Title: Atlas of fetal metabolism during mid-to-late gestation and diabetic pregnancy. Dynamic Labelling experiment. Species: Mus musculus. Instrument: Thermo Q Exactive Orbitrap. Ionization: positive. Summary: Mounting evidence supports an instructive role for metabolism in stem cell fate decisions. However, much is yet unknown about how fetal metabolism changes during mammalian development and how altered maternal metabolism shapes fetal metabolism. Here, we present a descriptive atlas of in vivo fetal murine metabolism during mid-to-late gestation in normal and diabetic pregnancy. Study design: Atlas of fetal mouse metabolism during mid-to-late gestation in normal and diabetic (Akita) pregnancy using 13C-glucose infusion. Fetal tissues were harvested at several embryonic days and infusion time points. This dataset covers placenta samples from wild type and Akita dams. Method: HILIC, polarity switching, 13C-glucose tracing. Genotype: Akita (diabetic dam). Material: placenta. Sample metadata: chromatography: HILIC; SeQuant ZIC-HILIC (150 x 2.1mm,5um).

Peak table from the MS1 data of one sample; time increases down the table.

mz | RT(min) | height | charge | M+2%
112.1082 | 3.78 | 3.5e4 | - | -
192.1012 | 3.78 | 2.1e4 | - | -
310.1382 | 3.78 | 1.8e4 | - | -
114.0694 | 3.78 | 1.8e4 | - | -
206.1016 | 3.78 | 1.8e4 | - | -
110.0714 | 3.78 | 1.4e4 | - | -
156.0763 | 3.78 | 9.4e3 | - | -
110.0965 | 3.78 | 8.9e3 | - | -
275.0738 | 3.78 | 6.6e3 | - | -
162.0213 | 3.78 | 6.5e3 | - | -
114.0609 | 3.78 | 5.6e3 | - | -
220.1813 | 3.78 | 5.3e3 | - | -
153.1381 | 3.78 | 4.8e3 | - | -
161.0955 | 3.78 | 4.3e3 | - | -
172.1689 | 3.78 | 4.1e3 | - | -
228.0837 | 3.78 | 3.9e3 | - | -
195.1373 | 3.78 | 3.5e3 | - | -
128.1431 | 3.78 | 3.3e3 | - | -
230.1377 | 3.83 | 7.9e4 | 1 | -
284.2934 | 3.83 | 6.0e4 | 1 | -
209.0680 | 3.83 | 5.7e4 | - | -
158.1091 | 3.83 | 5.6e4 | - | -
146.1171 | 3.83 | 4.2e4 | - | -
241.0784 | 3.83 | 4.2e4 | 1 | -
250.0417 | 3.83 | 3.4e4 | - | -
126.0910 | 3.83 | 2.3e4 | - | -
231.1071 | 3.83 | 2.3e4 | - | -
181.0521 | 3.83 | 2.3e4 | - | -
144.0803 | 3.83 | 2.2e4 | - | -
119.0688 | 3.83 | 2.2e4 | - | -
159.0646 | 3.83 | 2.0e4 | - | -
197.9801 | 3.83 | 1.9e4 | - | -
184.0600 | 3.83 | 1.8e4 | - | -
324.1273 | 3.83 | 1.8e4 | - | -
152.0562 | 3.83 | 1.7e4 | - | -
417.1957 | 3.83 | 1.7e4 | - | -
76.0397 | 3.83 | 1.6e4 | - | -
188.0536 | 3.83 | 1.5e4 | - | -
173.0916 | 3.83 | 1.5e4 | - | -
215.0758 | 3.83 | 1.4e4 | - | -
